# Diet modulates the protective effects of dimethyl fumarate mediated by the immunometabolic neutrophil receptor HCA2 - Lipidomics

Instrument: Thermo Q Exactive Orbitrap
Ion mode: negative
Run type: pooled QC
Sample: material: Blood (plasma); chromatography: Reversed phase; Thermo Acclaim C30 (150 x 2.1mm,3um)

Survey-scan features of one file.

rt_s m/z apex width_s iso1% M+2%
710 1142.5813 9.9e4 27 73 -
710 1122.5450 8.2e4 20 52 -
710 1213.5363 6.8e4 29 92 -
710 1054.5566 6.7e4 22 - -
710 1188.5197 5.9e4 43 - -
710 1887.1551 5.3e4 13 - -
710 979.5116 5.1e4 9 - -
710 2280.0863 4.2e4 12 - -
710 2067.1094 3.9e4 19 - -
713 1264.5341 3.5e5 29 61 27
713 1332.5221 2.3e5 29 55 28
713 1118.5297 1.3e5 29 - -
713 852.5396 1.1e5 13 - -
713 1145.5498 9.6e4 27 78 46
713 1210.5700 9.3e4 29 - -
713 1254.5049 8.2e4 27 - -
713 1281.5229 6.1e4 28 83 -
713 1278.5554 6.1e4 28 - -
713 1256.5060 5.9e4 33 - -
713 1206.5028 5.4e4 25 - -
713 1349.5099 4.8e4 21 92 -
715 838.5998 3.7e5 18 52 -
715 878.5555 1.9e5 15 52 -
715 946.5440 1.1e5 12 - -
715 1082.5189 5.9e4 11 59 -
715 853.5828 5.0e4 14 - -
716 1400.5096 1.5e5 31 64 27
716 1014.5315 8.0e4 11 50 -
716 974.5752 4.4e4 14 - -
716 1458.4683 4.2e4 17 - -
716 1150.5066 3.8e4 9 - -
716 1059.5637 3.2e4 17 - -
718 1468.4983 1.0e5 27 56 -
718 850.6464 7.5e4 10 49 -
718 1390.4811 4.5e4 23 70 66
718 962.5408 3.3e4 14 - -
718 804.6384 3.1e4 7 - -
720 704.5632 1.4e5 21 41 -
720 1536.4863 6.3e4 23 68 -
720 894.5506 4.8e4 12 - -
720 1324.4920 3.7e4 21 - -
722 1466.8786 2.1e5 12 75 38
722 836.5837 9.2e4 31 50 -
722 900.5569 4.8e4 14 49 -
722 1534.8655 3.4e4 12 103 -
724 730.5795 2.6e5 19 45 12
724 936.6000 2.1e5 14 58 -
724 926.5737 1.2e5 18 65 29
724 1072.5765 9.7e4 16 66 -
724 752.5644 6.5e4 12 49 -
724 1414.5339 4.5e4 17 61 -
724 815.6344 4.1e4 12 - -
724 968.5463 4.0e4 14 - -
725 1004.5879 1.4e5 14 57 -
725 994.5598 1.1e5 18 68 32
725 1062.5483 9.3e4 18 68 -
725 859.5907 8.0e4 16 40 -
725 808.5896 7.5e4 16 53 -
725 1140.5664 7.3e4 16 64 -
725 1346.5452 6.1e4 21 - -
725 1198.5293 5.8e4 10 - -
725 1266.5135 5.1e4 13 62 -
725 547.9594 4.0e4 52 - -
725 1417.5016 3.6e4 19 - -
725 1442.4854 3.4e4 29 - -
725 497.1405 3.1e4 44 - -
727 1130.5396 6.0e4 18 83 49
727 1208.5546 5.1e4 16 68 -
727 792.8652 4.3e4 24 - -
727 786.6152 3.8e4 10 - -
727 1276.5418 3.6e4 14 73 -
729 792.5602 2.5e5 13 47 -
729 772.6355 3.8e4 11 - -
729 928.5351 3.6e4 9 - -
731 957.5778 1.0e5 13 54 20
731 1025.5666 6.4e4 9 49 -
731 860.5471 5.6e4 11 65 -
731 1093.5550 5.0e4 12 52 -
731 646.8604 3.9e4 22 - -
731 1161.5401 3.7e4 12 56 -
731 1229.5266 3.7e4 12 - -
731 836.5472 3.1e4 10 - -
732 768.5601 1.8e5 14 47 -
732 700.5336 1.5e5 14 48 -
732 768.5220 3.7e4 12 47 -
734 844.5539 1.9e5 14 56 -
734 520.9126 1.6e5 30 - -
734 912.5420 1.1e5 12 58 -
734 656.8890 1.1e5 28 15 -
734 980.5295 9.8e4 12 55 -
734 724.8772 8.7e4 26 - -
734 602.9168 7.7e4 31 - -
734 1048.5168 7.0e4 12 53 -
734 534.9283 6.1e4 36 - -
734 578.8719 5.7e4 26 - -
734 1116.5045 4.7e4 14 62 -
734 714.8484 3.3e4 18 - -
734 1184.4923 3.2e4 10 66 -
736 834.5715 3.4e5 14 50 -
736 588.9009 1.8e5 26 11 -
736 854.5585 8.8e4 14 53 -
736 902.5599 6.6e4 16 54 -
736 452.9246 5.9e4 54 - -
736 670.9048 5.6e4 26 - -
736 922.5458 5.0e4 10 48 -
736 738.8931 3.9e4 24 - -
736 510.8835 3.9e4 44 - -
738 726.5491 5.2e4 15 57 -
738 970.5503 4.3e4 21 58 -
738 990.5305 4.2e4 20 - -
738 876.5946 3.3e4 12 42 -
741 866.6330 1.3e5 24 55 -
741 677.5191 6.4e4 8 51 -
741 1006.5270 5.1e4 20 44 -
741 1038.5382 3.9e4 19 52 -
741 1388.5141 3.5e4 18 - -
742 818.5358 3.8e5 14 51 15
742 1684.8570 3.6e5 14 92 38
742 886.5236 1.7e5 14 65 -
742 954.5115 1.7e5 14 50 -
742 1116.5619 1.4e5 21 53 -
742 870.5523 1.3e5 16 48 -
742 1752.8455 1.2e5 14 99 47
742 932.9173 1.1e5 16 78 -
742 1184.5505 1.1e5 23 55 -
742 1651.3615 9.3e4 11 - -
742 814.6015 8.8e4 18 45 -
742 1044.5794 8.7e4 21 48 -
742 1022.4996 8.2e4 14 64 -
742 1522.9061 7.4e4 13 82 36
742 1090.4850 7.4e4 11 - -
742 898.9232 7.3e4 14 92 -
742 966.9124 7.0e4 16 116 -
742 1000.9056 6.7e4 11 65 -
742 938.5393 6.5e4 16 50 -
742 1630.8834 6.0e4 14 88 -
742 1820.8355 5.9e4 11 125 -
742 1320.5259 5.4e4 21 50 -
742 1034.9005 4.5e4 16 - -
742 1158.4725 4.3e4 11 59 -
742 1180.5542 4.0e4 21 - -
742 1538.8494 3.9e4 9 93 -
742 311.2026 3.8e4 48 - -
742 1606.8364 3.8e4 14 109 67
742 1698.8763 3.4e4 14 - -
742 1074.5193 3.1e4 23 - -
742 1068.8929 3.1e4 11 - -
745 1549.3821 1.2e5 9 73 -
745 315.0420 1.1e5 135 - -
745 1514.8862 9.7e4 9 134 -
745 1482.3945 9.1e4 9 - -
745 1617.3685 9.1e4 11 - -
745 1562.8986 7.4e4 14 85 40
745 311.1695 7.3e4 82 - -
745 1582.8760 6.0e4 9 195 -
745 1651.8667 5.9e4 9 - -
745 870.6708 4.3e4 9 - -
745 370.2253 3.5e4 9 - -
745 865.4310 3.3e4 9 - -
747 950.6146 3.5e5 17 61 17
747 980.5863 2.9e5 21 57 -
747 784.5894 2.6e5 19 50 -
747 1048.5747 2.2e5 21 53 -
747 1018.6030 2.0e5 21 71 17
747 908.6042 1.8e5 16 56 18
747 1086.5908 1.5e5 19 59 20
747 822.6051 1.3e5 14 47 -
747 976.5922 1.2e5 21 55 -
747 780.5947 1.1e5 19 49 -
747 1154.5794 1.1e5 21 47 -
747 2361.4792 8.3e4 13 80 -
747 1252.5376 7.6e4 23 75 -
747 1112.5675 7.1e4 18 48 -
747 378.1544 6.7e4 87 32 -
747 1290.5560 4.7e4 21 65 -
747 2428.4613 4.3e4 10 - -
747 2280.4962 4.2e4 9 135 -
747 2430.4629 4.0e4 10 - -
749 1196.5491 3.5e5 19 59 21
749 1332.5242 1.7e5 18 56 30
749 1464.8991 1.5e5 13 75 -
749 914.5685 9.0e4 16 - -
749 2292.4889 8.4e4 13 163 -
749 873.6023 8.2e4 17 - -
749 1074.5897 8.2e4 18 - -
749 1077.5636 7.6e4 15 - -
749 1804.1901 7.6e4 10 80 -
749 938.6137 7.0e4 20 - -
749 941.5907 6.8e4 15 - -
749 1006.6018 6.5e4 18 - -
749 1145.5521 6.5e4 18 61 -
749 1210.5659 6.3e4 22 - -
749 1222.5661 6.3e4 22 57 -
749 1872.1787 5.8e4 12 119 -
749 1281.5248 4.8e4 17 - -
749 1213.5366 4.8e4 22 - -
749 1725.2154 4.6e4 10 - -
749 1604.4707 4.0e4 12 - -
749 1258.5176 3.8e4 23 - -
749 2008.1581 3.8e4 10 94 61
749 1305.2270 3.6e4 10 - -
752 512.8011 3.7e5 20 - -
752 352.8543 2.7e5 20 - -
752 1070.5291 9.7e4 13 56 38
752 1002.5412 9.7e4 16 55 29
752 846.5811 9.6e4 16 56 96
752 915.6059 8.7e4 12 56 -
752 982.5544 8.0e4 16 61 -
752 1668.2208 6.6e4 15 117 56
752 1736.2073 6.4e4 10 125 58
752 1009.5775 5.6e4 16 61 -
752 1206.5037 5.0e4 16 65 -
752 1940.1658 4.9e4 15 - -
752 394.8920 4.4e4 28 - -
752 1274.4912 4.3e4 18 - -
752 1942.1708 3.8e4 12 - -
752 856.6798 3.7e4 16 - -
752 300.0059 3.6e4 52 - -
752 1349.5113 3.6e4 12 - -
752 342.0006 3.4e4 43 - -
755 1264.5352 2.4e5 18 60 26
755 1400.5107 1.0e5 18 70 31
755 1142.5776 8.0e4 16 - -
755 1050.5424 7.5e4 18 - -
755 1118.5276 7.3e4 19 - -
755 1468.4985 6.9e4 18 - -
755 1138.5168 6.7e4 16 60 54
755 1254.5018 5.1e4 20 55 -
755 1536.4828 5.1e4 13 - -
755 1322.4875 4.3e4 13 62 -
755 1414.5286 4.2e4 14 56 -
757 1033.6108 1.2e5 15 60 -
757 1101.5982 8.8e4 15 52 -
757 1169.5859 7.1e4 15 50 -
757 810.6055 6.7e4 26 49 -
757 1211.5664 4.0e4 20 - -
757 702.5472 4.0e4 23 - -
757 670.9030 3.5e4 13 - -
759 897.6354 2.8e5 18 57 17
759 965.6227 1.8e5 15 50 18
759 501.4330 1.6e5 10 41 -
759 1277.8132 1.4e5 13 69 28
759 906.6255 1.0e5 15 61 -
759 892.6464 9.2e4 15 53 -
759 919.9101 7.7e4 10 69 -
759 1536.8816 6.9e4 10 - -
759 1237.5767 5.1e4 13 - -
759 1496.8859 4.4e4 10 78 -
759 2266.4709 4.3e4 10 131 89
759 1672.8558 3.7e4 7 80 -
759 1305.5596 3.4e4 13 - -
759 1373.8539 3.3e4 10 107 -
759 1632.9579 3.1e4 10 - -
761 1658.8403 2.3e5 13 89 54
761 769.6248 2.1e5 18 57 23
761 1726.8269 8.5e4 10 111 40
761 878.5986 6.9e4 25 56 -
761 953.9045 6.1e4 7 85 -
761 1489.8724 5.3e4 7 - -
761 1455.3805 5.3e4 7 - -
761 1523.3671 4.6e4 7 - -
761 1794.8201 4.1e4 7 93 -
762 610.5435 1.6e5 12 41 -
762 564.5378 1.3e5 10 32 -
762 1489.3739 7.7e4 7 - -
762 1604.8729 4.4e4 7 91 -
762 1455.0676 4.2e4 7 - -
762 1068.5145 3.7e4 8 - -
762 988.4001 3.6e4 10 - -
762 1021.8915 3.5e4 7 - -
765 942.5693 3.3e5 14 53 -
765 1010.5560 2.5e5 14 53 -
765 1078.5444 1.8e5 14 59 -
765 1146.5319 1.4e5 11 47 -
765 1214.5199 1.2e5 8 54 -
765 939.6076 1.1e5 19 - -
765 1282.5052 8.1e4 8 - -
765 1007.5986 7.4e4 15 - -
765 1350.4947 4.6e4 8 - -
765 885.9162 4.3e4 10 97 -
765 904.5717 3.4e4 8 - -
765 1160.5546 3.2e4 8 - -
765 956.5913 3.1e4 8 - -
767 871.6204 2.0e5 26 47 -
767 743.6086 1.8e5 16 49 -
767 794.5338 9.9e4 10 - -
767 1438.8829 8.9e4 12 - -
767 1248.3096 7.8e4 10 99 85
767 756.5935 7.5e4 15 - -
767 1585.9426 5.3e4 9 - -
770 1867.1581 1.0e5 11 - -
770 2243.4770 9.1e4 10 106 -
770 794.5711 8.6e4 18 - -
770 2311.4632 6.6e4 13 - -
770 864.6118 5.8e4 10 - -
773 1594.1988 1.9e5 14 93 -
773 1662.1854 1.5e5 14 67 -
773 1647.2309 1.4e5 12 - -
773 820.5489 1.4e5 14 - -
773 962.5680 1.4e5 20 48 -
773 1730.1748 1.2e5 14 104 -
773 1783.2074 1.0e5 16 - -
773 1798.1642 9.7e4 17 - -
773 1199.5910 8.7e4 20 - -
773 1953.1257 8.6e4 16 59 -
773 1714.2225 8.3e4 11 114 -
773 2038.1007 6.6e4 14 - -
773 1190.5363 6.3e4 32 - -
773 1335.5659 6.0e4 25 80 -
773 1659.2271 5.6e4 14 - -
776 849.5964 3.1e5 20 54 -
776 2543.7781 3.0e5 14 123 101
776 1050.5858 2.9e5 23 59 -
776 2475.7921 2.7e5 14 144 -
776 2611.7669 2.5e5 14 124 -
776 971.6643 2.3e5 11 78 -
776 2407.8054 2.1e5 12 148 -
776 2679.7467 1.9e5 14 162 -
776 1053.5593 1.8e5 25 - -
776 1746.1581 1.8e5 14 96 65
776 768.5567 1.7e5 11 - -
776 917.5858 1.7e5 23 59 -
776 1770.2086 1.6e5 16 108 -
776 1814.1432 1.6e5 16 92 72
776 1773.1739 1.6e5 14 79 -
776 2096.1229 1.6e5 23 140 89
776 2815.7224 1.5e5 14 104 85
776 2499.8535 1.5e5 11 78 -
776 1678.1707 1.5e5 14 113 -
776 2567.8361 1.5e5 11 - -
776 1906.1845 1.4e5 14 71 -
776 1610.1854 1.4e5 14 93 -
776 1028.5438 1.3e5 26 - -
776 1841.1627 1.2e5 16 91 45
776 1882.1302 1.2e5 17 101 106
776 1131.6049 1.2e5 18 79 -
776 773.5328 1.1e5 16 - -
776 1166.5276 1.1e5 30 70 -
776 778.5775 1.0e5 22 - -
776 2704.8036 1.0e5 11 - -
776 1705.1934 9.5e4 16 120 -
776 894.6214 9.5e4 18 70 -
776 1702.2201 9.3e4 11 99 -
776 2042.1425 9.2e4 17 89 -
776 944.6191 9.1e4 20 - -
776 1974.1652 9.1e4 21 112 -
776 1886.1408 8.2e4 17 83 -
776 2771.7771 8.2e4 13 105 -
776 1052.5461 7.7e4 26 - -
776 1988.1889 6.7e4 16 - -
776 1234.5138 6.5e4 30 - -
776 1080.5983 6.0e4 28 - -
776 2019.1083 5.3e4 21 118 -
778 1059.6225 3.8e5 21 51 23
778 890.5677 3.8e5 22 50 42
778 958.5554 3.4e5 23 57 49
778 836.5820 3.3e5 25 54 -
778 2028.1346 3.0e5 20 110 70
778 1847.2278 2.8e5 13 121 51
778 1026.5431 2.8e5 28 - -
778 876.6346 2.6e5 18 43 -
778 1127.6087 2.5e5 18 52 -
778 982.5986 2.5e5 22 53 31
778 985.5742 2.2e5 23 53 -
778 870.6222 2.0e5 19 - -
778 1915.2166 2.0e5 14 106 56
778 1030.5546 1.7e5 22 57 -
778 2747.7405 1.5e5 11 131 -
778 832.7152 1.5e5 17 - -
778 1838.1960 1.4e5 16 94 -
778 1909.1544 1.3e5 16 84 -
778 840.5738 1.3e5 17 - -
778 1187.5664 1.1e5 28 - -
778 869.6734 1.1e5 10 - -
778 2635.8240 1.0e5 11 - -
778 2052.1947 1.0e5 10 - -
778 1983.2038 1.0e5 14 100 73
778 2637.8171 9.8e4 8 - -
778 913.6196 9.4e4 11 - -
778 1950.1158 9.2e4 23 104 94
778 1835.1355 9.1e4 11 - -
778 2883.7085 8.7e4 16 158 109
778 1970.1079 8.7e4 14 98 -
778 1196.6006 8.2e4 15 - -
778 2110.1333 7.5e4 22 - -
778 2232.0961 7.4e4 26 130 -
778 1081.7870 7.3e4 16 - -
778 2045.1268 7.1e4 17 - -
778 984.5571 6.9e4 23 - -
778 1014.5769 6.5e4 16 - -
778 2807.7118 6.4e4 14 - -
778 981.6054 6.3e4 13 - -
778 1378.5133 5.9e4 30 - -
778 1080.7850 5.6e4 21 - -
778 2090.1116 5.4e4 18 - -
781 978.5398 2.6e5 20 51 33
781 1094.5283 2.5e5 25 48 51
781 1046.5253 2.5e5 22 67 38
781 1118.5732 2.3e5 25 58 -
781 1114.5122 2.2e5 20 54 40
